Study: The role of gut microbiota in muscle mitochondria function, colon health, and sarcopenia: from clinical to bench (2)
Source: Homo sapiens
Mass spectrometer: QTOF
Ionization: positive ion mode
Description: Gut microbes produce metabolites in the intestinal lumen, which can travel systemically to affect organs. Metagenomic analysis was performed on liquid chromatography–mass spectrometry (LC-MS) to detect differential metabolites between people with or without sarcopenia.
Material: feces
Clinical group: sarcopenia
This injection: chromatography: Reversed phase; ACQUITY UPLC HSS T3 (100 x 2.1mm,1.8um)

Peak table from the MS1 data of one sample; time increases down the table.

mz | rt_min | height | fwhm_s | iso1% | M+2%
251.164 | 3.24 | 4.7e2 | 2 | - | -
476.228 | 3.24 | 4.7e2 | 3 | - | -
241.101 | 3.24 | 4.3e2 | 4 | - | -
241.143 | 3.24 | 3.6e2 | 3 | - | -
125.060 | 3.24 | 2.6e2 | 4 | - | -
269.137 | 3.25 | 1.0e3 | 4 | - | -
283.113 | 3.25 | 5.6e2 | 15 | - | -
385.153 | 3.25 | 5.5e2 | 2 | - | -
283.153 | 3.25 | 5.4e2 | 3 | - | -
229.143 | 3.25 | 4.1e2 | 3 | - | -
225.148 | 3.25 | 3.9e2 | 3 | - | -
199.133 | 3.25 | 3.7e2 | 2 | - | -
302.196 | 3.25 | 3.6e2 | 2 | - | -
325.131 | 3.25 | 3.4e2 | 2 | - | -
295.153 | 3.25 | 3.2e2 | 2 | - | -
130.159 | 3.25 | 3.2e2 | 4 | - | -
285.131 | 3.25 | 2.8e2 | 3 | - | -
79.055 | 3.26 | 5.9e2 | 31 | - | -
359.228 | 3.26 | 4.5e2 | 4 | - | -
369.165 | 3.26 | 3.8e2 | 4 | - | -
181.122 | 3.26 | 3.2e2 | 6 | - | -
211.133 | 3.27 | 8.6e2 | 23 | - | -
251.126 | 3.27 | 6.2e2 | 14 | - | -
193.122 | 3.27 | 5.6e2 | 4 | - | -
125.096 | 3.27 | 5.1e2 | 13 | - | -
281.136 | 3.27 | 4.9e2 | 13 | - | -
338.967 | 3.27 | 3.8e2 | 30 | - | -
271.115 | 3.27 | 2.6e2 | 4 | - | -
238.143 | 3.28 | 9.4e2 | 3 | - | -
262.981 | 3.28 | 5.2e2 | 46 | - | -
179.070 | 3.28 | 4.7e2 | 2 | - | -
293.100 | 3.29 | 8.1e2 | 3 | - | -
191.022 | 3.29 | 3.7e2 | 17 | - | -
74.932 | 3.31 | 2.9e2 | 11 | - | -
273.135 | 3.32 | 3.5e2 | 2 | - | -
333.148 | 3.33 | 3.0e2 | 2 | - | -
120.081 | 3.35 | 4.6e2 | 2 | - | -
359.228 | 3.35 | 4.6e2 | 3 | - | -
347.123 | 3.38 | 1.1e3 | 3 | - | -
332.207 | 3.38 | 1.1e3 | 5 | - | -
346.212 | 3.38 | 3.3e2 | 2 | - | -
159.992 | 3.38 | 4.0e2 | 44 | - | -
130.159 | 3.39 | 3.8e2 | 12 | - | -
253.143 | 3.40 | 4.3e2 | 9 | - | -
374.228 | 3.41 | 1.0e3 | 3 | - | -
281.093 | 3.43 | 3.5e2 | 3 | - | -
323.146 | 3.43 | 3.0e2 | 2 | - | -
493.280 | 3.44 | 9.0e2 | 3 | - | -
254.136 | 3.45 | 1.2e3 | 2 | - | -
165.091 | 3.45 | 7.8e2 | 29 | - | -
214.144 | 3.45 | 6.8e2 | 2 | - | -
269.102 | 3.45 | 5.2e2 | 2 | - | -
255.122 | 3.45 | 3.8e2 | 7 | - | -
291.083 | 3.46 | 1.0e3 | 3 | - | -
124.076 | 3.46 | 8.8e2 | 4 | - | -
178.050 | 3.46 | 5.0e2 | 2 | - | -
259.939 | 3.47 | 3.0e2 | 5 | - | -
206.079 | 3.48 | 4.0e2 | 2 | - | -
399.104 | 3.48 | 3.2e2 | 2 | - | -
213.112 | 3.49 | 3.8e2 | 29 | - | -
171.101 | 3.49 | 2.9e2 | 8 | - | -
386.217 | 3.51 | 6.8e2 | 3 | - | -
288.120 | 3.51 | 5.9e2 | 2 | - | -
323.149 | 3.51 | 4.6e2 | 2 | - | -
170.117 | 3.52 | 7.9e2 | 3 | - | -
245.186 | 3.52 | 7.1e2 | 3 | - | -
192.066 | 3.52 | 5.4e2 | 2 | - | -
146.060 | 3.53 | 1.1e3 | 3 | - | -
210.112 | 3.53 | 6.6e2 | 2 | - | -
243.121 | 3.53 | 4.9e2 | 6 | - | -
291.132 | 3.53 | 3.5e2 | 2 | - | -
360.211 | 3.53 | 3.9e2 | 5 | - | -
181.085 | 3.53 | 3.4e2 | 4 | - | -
153.091 | 3.54 | 4.7e2 | 31 | - | -
272.186 | 3.54 | 4.3e2 | 3 | - | -
72.081 | 3.54 | 3.4e2 | 9 | - | -
321.131 | 3.54 | 3.0e2 | 3 | - | -
239.089 | 3.55 | 4.2e2 | 7 | - | -
236.149 | 3.55 | 3.4e2 | 10 | - | -
436.222 | 3.55 | 3.0e2 | 2 | - | -
275.130 | 3.56 | 7.1e2 | 3 | - | -
191.107 | 3.56 | 5.6e2 | 7 | - | -
195.101 | 3.56 | 3.6e2 | 40 | - | -
77.039 | 3.56 | 2.8e2 | 3 | - | -
439.185 | 3.57 | 3.3e2 | 2 | - | -
95.049 | 3.58 | 7.0e2 | 41 | - | -
149.096 | 3.58 | 4.1e2 | 12 | - | -
151.075 | 3.58 | 4.0e2 | 37 | - | -
125.025 | 3.58 | 3.0e2 | 3 | - | -
283.115 | 3.58 | 5.7e2 | 18 | - | -
169.085 | 3.58 | 4.6e2 | 24 | - | -
271.152 | 3.58 | 3.7e2 | 6 | - | -
265.105 | 3.59 | 8.7e2 | 18 | - | -
165.054 | 3.59 | 4.4e2 | 2 | - | -
309.131 | 3.59 | 3.7e2 | 12 | - | -
139.075 | 3.59 | 3.6e2 | 32 | - | -
211.095 | 3.59 | 3.4e2 | 16 | - | -
177.948 | 3.59 | 3.4e2 | 21 | - | -
126.022 | 3.59 | 3.2e2 | 3 | - | -
74.932 | 3.59 | 3.2e2 | 5 | - | -
